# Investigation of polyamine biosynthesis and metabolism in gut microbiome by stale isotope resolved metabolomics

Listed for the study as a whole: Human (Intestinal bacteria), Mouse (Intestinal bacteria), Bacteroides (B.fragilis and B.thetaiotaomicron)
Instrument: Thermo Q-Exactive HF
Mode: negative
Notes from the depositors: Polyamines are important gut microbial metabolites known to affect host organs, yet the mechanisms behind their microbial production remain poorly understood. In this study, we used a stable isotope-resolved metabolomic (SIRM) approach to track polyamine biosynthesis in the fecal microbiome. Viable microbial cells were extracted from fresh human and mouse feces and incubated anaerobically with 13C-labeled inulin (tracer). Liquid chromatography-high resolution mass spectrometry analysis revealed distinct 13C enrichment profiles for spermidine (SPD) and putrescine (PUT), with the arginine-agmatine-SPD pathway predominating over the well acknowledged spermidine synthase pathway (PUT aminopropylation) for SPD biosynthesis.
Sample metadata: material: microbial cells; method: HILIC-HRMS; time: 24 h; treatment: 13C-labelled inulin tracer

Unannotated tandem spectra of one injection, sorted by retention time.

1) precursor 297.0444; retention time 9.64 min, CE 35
149.0071 1.00
297.0446 0.97
264.9821 0.60
281.0135 0.32
100.0381 0.20
178.0155 0.18
74.0048 0.17
282.9923 0.10
265.9831 0.10
150.0066 0.09

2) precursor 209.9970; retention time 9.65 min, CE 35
166.9715 1.00
68.9936 0.62
56.9783 0.50
120.0101 0.39
166.0513 0.32
166.9918 0.19
88.9682 0.15
196.8928 0.11
90.0166 0.10
97.9696 0.08

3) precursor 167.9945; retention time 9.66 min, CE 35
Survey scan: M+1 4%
68.9936 1.00

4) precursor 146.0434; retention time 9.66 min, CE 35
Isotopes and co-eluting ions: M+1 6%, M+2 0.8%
102.0537 1.00
128.0329 0.47
146.0434 0.36
103.0568 0.04

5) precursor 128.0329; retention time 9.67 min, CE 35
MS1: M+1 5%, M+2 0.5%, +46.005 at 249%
128.0329 1.00
85.0271 0.03
56.6758 0.02
71.2595 0.02
113.2042 0.02
72.8864 0.02

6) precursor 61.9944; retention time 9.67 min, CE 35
60.9911 1.00
61.9863 0.50

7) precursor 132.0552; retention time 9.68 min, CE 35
88.0381 1.00
115.0013 0.25
71.0116 0.12
89.0415 0.06
114.0170 0.05

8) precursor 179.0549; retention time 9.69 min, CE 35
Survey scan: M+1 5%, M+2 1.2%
91.0481 1.00
60.0345 0.60
90.0448 0.51
179.0549 0.25
61.0185 0.23
134.0620 0.22
117.0273 0.22
118.0114 0.18
135.0654 0.11
161.0448 0.07

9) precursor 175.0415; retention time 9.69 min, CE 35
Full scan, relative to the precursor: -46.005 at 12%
88.0381 1.00
60.0345 0.29
132.0552 0.23
114.0173 0.17
115.0013 0.15
61.0185 0.13
71.0117 0.07
58.0278 0.05
158.0344 0.05
114.0446 0.05

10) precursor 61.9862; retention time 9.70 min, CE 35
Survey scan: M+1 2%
61.9863 1.00
53.3767 0.02
55.0770 0.02

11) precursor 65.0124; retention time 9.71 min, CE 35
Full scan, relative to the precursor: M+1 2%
65.0124 1.00
64.0046 0.02
63.9905 0.01

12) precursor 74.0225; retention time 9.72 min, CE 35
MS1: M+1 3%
74.0225 1.00
59.9653 0.08
57.9914 0.04
69.9721 0.01
